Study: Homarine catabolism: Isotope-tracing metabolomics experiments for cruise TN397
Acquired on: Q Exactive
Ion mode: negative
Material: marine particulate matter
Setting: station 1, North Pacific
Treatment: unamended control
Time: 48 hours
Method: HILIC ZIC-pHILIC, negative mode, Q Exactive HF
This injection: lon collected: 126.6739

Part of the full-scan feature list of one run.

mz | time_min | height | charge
196.0626 | 12.94 | 4.3e4 | -
131.0354 | 12.96 | 4.4e5 | -
90.0086 | 12.96 | 2.6e5 | -
146.0715 | 12.96 | 1.4e5 | -
96.0556 | 12.96 | 1.3e5 | -
144.0559 | 12.96 | 1.3e5 | -
151.0505 | 12.96 | 5.9e4 | -
158.0716 | 12.96 | 5.3e4 | -
93.0447 | 12.96 | 4.3e4 | -
135.0192 | 12.96 | 4.0e4 | -
156.0560 | 12.96 | 3.9e4 | -
61.0026 | 12.97 | 1.2e5 | -
174.0667 | 12.97 | 6.0e4 | -
203.0934 | 12.97 | 4.1e4 | -
151.0617 | 12.99 | 4.8e4 | -
134.8937 | 12.99 | 4.2e4 | -
199.0736 | 12.99 | 4.0e4 | -
341.1093 | 13.01 | 2.3e5 | 1
191.0934 | 13.01 | 5.2e4 | -
122.0349 | 13.02 | 3.0e5 | -
111.0441 | 13.02 | 4.7e4 | -
139.0616 | 13.02 | 3.9e4 | -
80.0107 | 13.04 | 3.9e4 | -
145.0134 | 13.07 | 1.7e5 | -
119.0241 | 13.07 | 1.6e5 | -
89.0134 | 13.07 | 1.4e5 | -
139.0504 | 13.07 | 9.1e4 | -
201.0779 | 13.07 | 6.4e4 | -
110.0237 | 13.07 | 5.8e4 | -
188.0574 | 13.07 | 5.6e4 | -
142.0402 | 13.07 | 5.2e4 | -
239.1059 | 13.07 | 4.5e4 | -
169.0514 | 13.07 | 4.2e4 | -
155.0354 | 13.07 | 3.7e4 | -
132.9834 | 13.08 | 4.3e5 | -
121.0510 | 13.08 | 3.5e5 | -
122.0349 | 13.08 | 3.0e5 | -
133.0510 | 13.08 | 3.0e5 | -
96.0556 | 13.08 | 1.3e5 | -
146.0351 | 13.08 | 1.0e5 | -
61.0271 | 13.08 | 1.0e5 | -
185.0828 | 13.08 | 7.6e4 | -
117.0448 | 13.08 | 5.3e4 | -
79.0290 | 13.08 | 4.9e4 | -
191.0569 | 13.08 | 4.4e4 | -
179.0570 | 13.08 | 4.3e4 | -
159.0292 | 13.11 | 7.5e4 | -
100.0029 | 13.11 | 6.4e4 | -
61.0359 | 13.13 | 9.3e4 | -
177.0399 | 13.14 | 4.1e5 | -
135.9442 | 13.14 | 3.4e5 | -
137.9397 | 13.16 | 1.5e5 | -
61.0268 | 13.18 | 7.6e4 | -
122.0349 | 13.19 | 2.4e5 | -
179.0569 | 13.21 | 4.7e4 | -
158.0716 | 13.24 | 4.1e4 | -
122.0349 | 13.25 | 1.9e5 | -
213.0736 | 13.28 | 9.1e4 | -
191.0934 | 13.31 | 5.0e4 | -
228.0698 | 13.33 | 5.4e4 | -
198.0782 | 13.34 | 1.3e5 | -
160.0509 | 13.34 | 9.8e4 | -
214.0806 | 13.34 | 9.4e4 | -
61.0035 | 13.34 | 7.9e4 | -
156.0560 | 13.34 | 6.9e4 | -
174.0667 | 13.34 | 6.7e4 | -
164.0823 | 13.34 | 6.4e4 | -
226.9149 | 13.34 | 4.2e4 | -
122.0350 | 13.36 | 3.6e5 | -
124.0506 | 13.36 | 3.1e5 | -
76.9869 | 13.36 | 2.8e5 | -
125.0347 | 13.36 | 1.8e5 | -
84.0192 | 13.36 | 1.7e5 | -
96.0080 | 13.36 | 1.1e5 | -
172.0623 | 13.36 | 1.1e5 | -
161.0826 | 13.36 | 1.0e5 | -
123.0190 | 13.36 | 8.4e4 | -
137.0460 | 13.36 | 7.4e4 | -
151.0505 | 13.36 | 6.1e4 | -
115.0139 | 13.36 | 5.7e4 | -
126.0300 | 13.36 | 5.4e4 | -
94.0400 | 13.36 | 5.2e4 | -
203.0935 | 13.36 | 4.6e4 | -
178.0617 | 13.36 | 4.6e4 | -
89.0233 | 13.38 | 2.1e5 | -
61.0270 | 13.38 | 9.8e4 | -
151.0392 | 13.38 | 5.1e4 | -
132.0194 | 13.38 | 3.9e4 | -
210.0593 | 13.39 | 8.4e4 | -
157.0114 | 13.39 | 4.2e4 | -
117.9276 | 13.39 | 4.0e4 | -
124.0506 | 13.42 | 2.7e5 | -
116.0343 | 13.42 | 4.8e4 | -
176.0277 | 13.44 | 9.3e4 | -
93.0335 | 13.45 | 3.5e5 | -
140.9647 | 13.45 | 1.2e5 | -
113.0233 | 13.45 | 6.6e4 | -
91.0389 | 13.45 | 4.6e4 | -
80.0107 | 13.45 | 4.6e4 | -
112.9845 | 13.45 | 4.6e4 | -
